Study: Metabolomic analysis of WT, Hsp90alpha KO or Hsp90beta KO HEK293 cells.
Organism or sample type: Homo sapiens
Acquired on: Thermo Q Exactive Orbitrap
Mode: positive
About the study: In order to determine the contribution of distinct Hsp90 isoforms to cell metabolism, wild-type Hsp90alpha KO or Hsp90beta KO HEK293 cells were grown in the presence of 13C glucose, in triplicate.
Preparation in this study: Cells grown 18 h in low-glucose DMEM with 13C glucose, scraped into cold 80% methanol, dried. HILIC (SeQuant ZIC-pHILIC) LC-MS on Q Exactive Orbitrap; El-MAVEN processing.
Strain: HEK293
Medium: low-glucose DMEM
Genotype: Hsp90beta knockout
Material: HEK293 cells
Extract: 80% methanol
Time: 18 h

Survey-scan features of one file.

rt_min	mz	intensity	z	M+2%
10.25	122.096	4.6e5	-	-
10.25	126.018	4.5e5	-	-
10.27	131.053	1.2e7	1	2
10.27	167.679	6.4e5	-	-
10.27	177.043	5.5e5	-	-
10.27	115.817	5.1e5	-	-
10.29	84.044	5.1e6	1	-
10.29	147.070	3.6e6	-	-
10.31	713.066	7.9e6	1	75
10.31	711.069	6.2e6	1	-
10.31	717.060	3.3e6	1	42
10.31	709.072	3.2e6	-	-
10.31	83.060	2.6e6	-	-
10.31	118.086	2.4e6	-	-
10.31	104.070	2.2e6	1	-
10.31	288.138	2.1e6	-	-
10.31	338.049	1.6e6	-	-
10.31	383.122	1.3e6	1	-
10.31	340.047	1.2e6	-	-
10.31	446.053	9.4e5	-	-
10.31	336.053	8.5e5	-	-
10.31	444.056	6.9e5	-	-
10.31	380.112	6.7e5	1	-
10.31	448.050	6.5e5	-	-
10.31	707.075	6.5e5	-	-
10.31	179.040	6.3e5	-	-
10.31	523.047	6.2e5	-	-
10.31	499.056	6.1e5	-	-
10.31	721.054	5.6e5	-	-
10.31	497.059	5.5e5	-	-
10.31	147.088	5.0e5	-	-
10.31	398.033	4.9e5	-	-
10.31	501.050	4.7e5	-	-
10.31	285.047	4.2e5	-	-
10.33	342.044	5.6e5	-	-
10.39	118.086	2.9e6	-	-
10.41	117.066	5.0e5	-	-
10.43	76.039	1.1e7	-	-
10.43	120.065	5.7e6	-	-
10.43	133.061	5.5e6	-	-
10.43	169.986	7.0e5	-	-
10.43	178.071	4.6e5	-	-
10.45	148.004	1.6e6	-	-
10.47	201.054	1.3e6	-	-
10.49	170.057	3.2e7	1	1
10.49	102.128	4.5e6	-	-
10.49	169.058	1.3e6	1	10
10.49	108.081	7.4e5	1	-
10.49	155.042	5.1e5	-	-
10.49	134.064	4.0e5	-	-
10.51	76.039	3.4e7	1	5
10.51	156.077	1.2e7	-	-
10.51	316.126	6.4e5	1	20
10.51	339.108	5.8e5	-	-
10.51	192.039	4.4e5	-	-
10.53	120.065	6.3e6	-	-
10.53	116.071	5.9e6	1	3
10.53	131.053	3.1e6	-	-
10.53	130.159	2.3e6	-	-
10.55	76.039	3.3e7	1	5
10.57	117.066	3.1e6	1	-
10.57	332.561	1.0e6	-	-
10.57	248.035	8.4e5	-	-
10.57	147.072	6.9e5	-	-
10.57	789.130	5.4e5	1	21
10.59	227.114	1.2e6	-	-
10.59	136.062	5.8e5	1	-
10.61	106.050	1.4e7	-	-
10.61	664.115	1.4e7	1	13
10.61	73.789	6.1e5	-	-
10.63	669.132	2.4e6	1	15
10.63	323.144	9.6e5	-	-
10.65	216.063	4.4e6	1	2
10.65	176.103	2.3e6	-	-
10.65	109.060	2.3e6	-	-
10.65	686.097	9.0e5	1	14
10.67	102.128	4.2e6	-	-
10.67	238.045	6.7e5	-	-
10.69	315.149	6.5e6	1	2
10.69	212.095	3.3e6	-	-
10.69	118.086	1.1e6	-	-
10.69	123.055	9.7e5	-	-
10.71	289.048	6.6e5	1	-
10.71	231.064	5.0e5	1	-
10.71	314.145	4.3e5	-	-
10.73	106.050	3.2e7	1	2
10.73	109.060	3.3e6	-	-
10.73	120.065	2.9e6	-	-
10.73	399.144	1.4e6	1	8
10.73	88.039	9.1e5	1	-
10.73	148.004	4.7e5	-	-
10.75	176.103	1.1e7	1	1
10.75	309.129	3.6e6	1	2
10.75	159.076	3.3e6	1	-
10.75	107.053	2.2e6	1	-
10.75	258.128	4.9e5	-	-
10.75	278.100	4.4e5	-	-
10.77	331.111	1.1e6	1	-
10.77	198.085	7.6e5	-	-
10.79	186.077	1.2e6	-	-
10.81	262.050	3.2e6	1	-
10.81	244.112	6.8e5	-	-
10.83	206.055	4.0e6	1	-
10.83	847.181	5.7e5	1	-
10.85	83.060	2.8e6	-	-
10.85	389.121	2.6e6	1	-
10.85	353.123	1.5e6	1	-
10.85	297.588	5.9e5	-	-
10.87	427.106	1.0e6	-	-
10.87	572.187	7.0e5	-	-
10.87	531.136	7.0e5	-	-
10.87	395.160	5.9e5	-	-
10.89	561.196	5.4e5	-	-
10.91	110.285	5.8e5	-	-
10.93	367.139	2.4e8	1	2
10.93	550.205	1.1e7	1	5
10.93	733.271	1.4e6	1	-
10.93	125.000	1.3e6	-	-
10.95	184.057	1.0e6	-	-
10.95	641.738	9.8e5	2	-
10.95	348.070	5.8e5	-	-
10.98	184.073	7.6e8	1	1
10.98	185.070	2.7e6	-	-
11.00	166.026	6.3e5	-	-
11.00	91.783	4.8e5	-	-
11.02	184.084	2.3e6	-	-
11.02	98.984	6.7e5	-	-
11.02	857.287	4.0e5	-	-
11.04	184.080	5.0e6	-	-
11.06	184.064	4.7e6	-	-
11.06	184.089	8.4e5	-	-
11.06	674.223	5.2e5	1	-
11.08	339.108	4.2e6	1	-
11.08	156.042	3.3e6	-	-
11.08	428.179	1.1e6	1	-
11.08	184.060	1.1e6	-	-
11.10	184.051	4.1e5	-	-
11.12	491.156	8.4e6	1	4
11.12	150.067	1.1e6	-	-
11.14	308.091	1.1e8	1	4
11.14	245.113	5.7e5	-	-
11.16	179.048	8.3e5	-	-
11.16	798.239	6.9e5	-	-
11.16	80.049	6.1e5	-	-
11.18	151.070	8.3e5	-	-
11.18	233.059	4.7e5	-	-
11.20	132.056	1.1e6	-	-
11.22	615.174	2.8e6	1	-
11.22	102.055	2.6e6	-	-
11.24	84.044	2.8e6	-	-
11.26	131.053	3.2e6	-	-
11.26	114.091	9.3e5	-	-
11.26	148.052	7.5e5	-	-
11.28	102.128	5.0e6	-	-
11.28	184.066	2.6e6	-	-
11.28	513.139	1.4e6	1	-
11.28	149.058	1.3e6	-	-
11.28	185.071	1.2e6	-	-
11.28	637.156	4.1e5	-	-
11.30	148.060	3.1e8	1	11
11.30	102.055	4.2e6	1	-
11.32	130.050	4.9e7	1	8
11.32	171.076	4.3e6	1	9
11.32	262.050	1.6e6	-	-
11.32	152.074	1.3e6	-	-
11.32	288.074	6.6e5	-	-
11.32	131.034	6.5e5	-	-
11.32	295.113	4.7e5	-	-
11.34	148.055	1.8e6	-	-
11.34	294.094	1.8e6	-	-
11.34	108.081	8.5e5	-	-
11.34	125.071	7.3e5	-	-
11.34	148.070	4.9e5	-	-
11.34	477.160	4.4e5	-	-
11.36	83.060	2.6e6	-	-
11.36	231.097	7.4e5	1	-
11.38	441.148	7.1e5	1	7
11.38	601.178	4.6e5	-	-
11.41	102.128	5.0e6	-	-
11.43	162.076	2.8e6	1	-
11.45	330.072	3.1e6	-	-
11.47	74.096	6.6e5	-	-
11.49	102.055	1.6e6	-	-
11.51	102.128	4.7e6	-	-
11.53	285.119	9.7e5	-	-
11.53	768.121	5.7e5	1	10
11.57	88.039	5.7e5	-	-
11.59	134.045	1.3e7	1	6
11.61	83.060	2.2e6	-	-
11.61	219.097	5.7e5	1	-
11.61	144.065	4.0e5	-	-
11.63	449.116	1.2e6	1	14
11.63	324.045	1.1e6	1	-
11.63	233.077	7.7e5	-	-
11.63	249.108	7.0e5	1	-
11.63	380.129	4.4e5	1	17
11.65	485.129	1.3e6	1	6
11.65	609.146	6.8e5	1	9
11.65	190.071	6.8e5	-	-
11.65	255.058	4.5e5	-	-
11.67	476.163	2.1e6	1	3
11.67	138.055	1.3e6	1	3
11.67	212.053	1.2e6	1	9
11.67	470.143	9.1e5	1	-
11.67	271.103	8.8e5	1	-
11.67	302.063	8.2e5	1	-
11.67	603.119	5.1e5	1	-
11.67	263.087	5.1e5	1	12
11.69	204.086	8.7e6	1	1
11.69	210.107	1.9e6	1	8
11.71	132.077	1.4e7	1	-
11.71	102.128	4.9e6	-	-
11.71	147.076	4.8e6	1	1
11.71	156.077	4.0e6	1	-
11.71	367.139	2.9e6	1	-
11.71	130.159	2.7e6	-	-
11.71	116.071	2.2e6	1	3
11.71	118.086	1.3e6	1	-
11.71	184.065	1.1e6	-	-
11.71	120.065	1.0e6	-	-
11.71	104.070	7.2e5	-	-
11.71	184.066	6.8e5	-	-
11.71	74.096	6.5e5	-	-
11.71	170.057	5.5e5	-	-
11.71	126.022	5.3e5	-	-
11.71	148.055	5.3e5	-	-
11.71	136.062	4.7e5	-	-
11.75	316.133	3.1e6	1	10
11.75	310.113	1.2e6	1	10
11.75	298.122	5.9e5	1	9
11.75	290.145	4.6e5	1	-
11.77	80.049	5.1e5	-	-
11.79	239.069	1.9e6	1	4
11.79	524.131	9.1e5	1	6
11.79	209.059	5.9e5	-	-
11.79	304.161	5.5e5	1	-
11.83	245.056	3.2e6	1	5
11.83	276.119	1.0e6	1	6
11.85	226.084	1.1e6	1	5
11.85	445.141	8.5e5	1	8
11.87	223.074	5.3e7	1	5
11.87	134.027	1.6e6	1	5
11.89	74.096	6.1e5	-	-
11.89	80.049	4.9e5	-	-
11.91	434.110	3.2e6	1	4
11.91	81.045	7.1e5	-	-
11.91	118.086	6.4e5	-	-
11.93	645.145	8.6e5	1	6
11.93	134.045	6.4e5	-	-
11.97	264.039	2.1e6	-	-
11.97	234.025	6.4e5	1	-
11.97	445.060	4.2e5	1	-
12.01	423.078	1.2e7	1	2
12.01	634.114	3.8e6	1	4
12.01	845.149	1.3e6	1	8
12.01	213.040	1.1e6	-	-
12.01	395.109	7.2e5	1	-
12.01	195.016	5.1e5	-	-
12.03	212.043	1.1e8	1	1
12.03	132.077	5.2e6	1	-
12.03	176.055	6.8e5	-	-
12.03	74.096	6.6e5	-	-
12.05	114.066	6.3e5	1	-
12.07	205.082	6.8e5	-	-
12.07	262.103	4.3e5	1	-
12.09	639.072	5.6e5	1	15
12.09	263.123	4.8e5	1	-
12.13	102.128	4.9e6	-	-
12.13	90.055	4.3e5	-	-
12.17	81.045	7.4e5	-	-
12.19	428.036	4.4e6	1	9
12.19	433.053	1.1e6	1	6
12.19	625.115	7.0e5	1	15
12.19	819.123	4.1e5	1	16
12.21	608.088	2.4e6	1	12
12.21	242.642	8.3e5	2	-
12.21	613.105	6.6e5	-	-
12.21	614.108	5.7e5	1	-
12.23	138.055	1.7e6	1	2
12.23	192.096	7.8e5	-	-
12.23	706.065	4.2e5	1	14
12.23	126.055	4.2e5	-	-
12.25	204.087	1.3e7	1	1
12.25	186.076	3.8e6	1	1
12.25	210.107	2.7e6	1	8
12.25	144.065	7.4e5	1	-
12.25	168.065	5.3e5	1	-
12.33	102.128	4.5e6	-	-
12.33	191.066	1.7e6	1	3
12.33	248.087	5.1e5	1	-
12.35	196.961	4.9e5	-	-
12.37	140.011	4.1e5	-	-
12.41	416.860	1.0e6	1	3
12.43	192.032	3.8e6	1	4
12.43	195.042	1.8e6	1	4
12.43	136.062	1.0e6	1	-
12.43	132.102	7.0e5	-	-
12.43	146.027	4.8e5	1	-
12.45	433.887	5.1e5	-	-
12.47	102.128	4.6e6	-	-
12.58	438.842	5.2e5	-	-
12.58	249.046	4.4e5	-	-
12.60	291.129	6.6e5	1	8
12.62	102.128	4.5e6	-	-
12.76	243.074	1.1e6	-	-
12.95	316.133	1.2e6	1	10
12.95	207.998	5.6e5	1	-
12.95	189.026	5.0e5	-	-
12.97	186.016	2.5e6	1	2
13.00	132.102	6.4e5	-	-
13.02	74.096	6.0e5	-	-
13.04	102.128	4.9e6	-	-
13.04	81.045	6.5e5	-	-
13.08	529.985	4.7e5	1	11
13.20	165.051	4.8e5	1	-
13.22	508.003	2.3e7	1	11
13.22	570.998	1.7e6	1	18
13.22	525.029	1.6e6	1	10
13.22	222.055	1.6e6	1	-
13.22	576.015	5.0e5	1	18
13.22	241.049	4.8e5	1	-
13.24	513.019	6.2e6	1	6
13.24	181.028	2.4e6	1	1
13.24	511.013	1.8e6	1	-
13.24	83.060	1.8e6	-	-
13.24	590.108	7.4e5	1	-
13.24	595.125	6.1e5	1	6
13.24	530.046	4.6e5	1	-
13.26	136.062	2.3e6	1	-
13.26	529.970	7.0e5	1	19
13.28	212.095	1.6e6	-	-
13.28	147.076	4.4e5	-	-
13.30	81.045	6.1e5	-	-
13.38	410.026	4.6e5	1	-
13.45	422.035	1.2e6	1	24
13.45	427.052	9.0e5	1	6
13.45	405.009	5.8e5	1	26
13.47	132.102	6.1e5	-	-
13.51	340.081	7.6e5	1	5
13.53	102.128	4.8e6	-	-
13.61	102.128	4.8e6	-	-
13.61	74.096	6.5e5	-	-
13.72	613.159	6.5e6	1	10
13.72	404.025	7.2e5	1	13
13.76	248.076	1.2e6	1	10
13.78	635.141	6.3e5	1	10
13.93	102.128	5.0e6	-	-
14.04	277.103	7.7e5	1	7
14.06	305.098	5.6e6	1	3
14.06	327.079	2.1e6	1	3
14.06	148.060	1.3e6	1	-
14.06	631.170	7.1e5	1	9
14.14	133.097	1.5e6	1	-
14.21	102.128	5.1e6	-	-
14.21	263.087	2.7e6	1	4
14.23	285.069	6.1e5	1	5
14.23	245.077	6.0e5	1	4
14.33	249.071	1.7e6	1	2
14.38	102.128	4.5e6	-	-
14.44	444.031	4.3e5	1	21
14.48	502.002	5.6e6	1	25
14.48	507.019	4.3e6	1	6
14.48	484.975	2.7e6	1	25
14.48	489.992	1.9e6	1	-
14.48	181.028	1.3e6	1	-
14.48	222.055	8.0e5	1	-
14.48	487.985	5.3e5	1	-
14.50	212.095	1.6e6	1	5
14.50	505.012	1.1e6	1	-
14.75	489.008	1.3e6	1	5
14.77	483.991	3.4e6	1	14
15.18	169.095	7.4e5	-	-
15.20	102.128	5.6e6	-	-
15.20	129.102	5.5e5	1	-
15.24	147.113	2.3e7	1	1
15.24	130.086	7.9e6	1	-
15.28	424.101	1.0e6	1	8
15.39	80.049	7.3e5	-	-
15.43	102.128	5.5e6	-	-
15.47	523.997	2.3e6	1	21
15.47	527.007	4.5e5	-	-
15.49	529.014	1.7e6	1	7
15.58	102.128	5.7e6	-	-
15.64	176.122	1.9e6	1	-
15.66	102.128	5.8e6	1	-
15.66	74.096	7.3e5	-	-
15.71	175.119	2.8e7	-	-
15.71	197.101	7.0e5	1	-
15.71	118.086	5.7e5	-	-
15.85	598.067	4.2e5	1	9
15.88	102.128	6.0e6	-	-
16.03	250.038	5.5e5	1	9
16.09	132.102	5.5e5	-	-
16.25	74.096	6.7e5	-	-
16.45	74.096	6.9e5	-	-
16.53	102.128	6.1e6	-	-
16.89	142.948	8.7e5	-	-
17.13	322.076	5.5e6	1	6
17.13	344.058	2.8e6	1	6
17.13	366.040	4.9e5	1	6
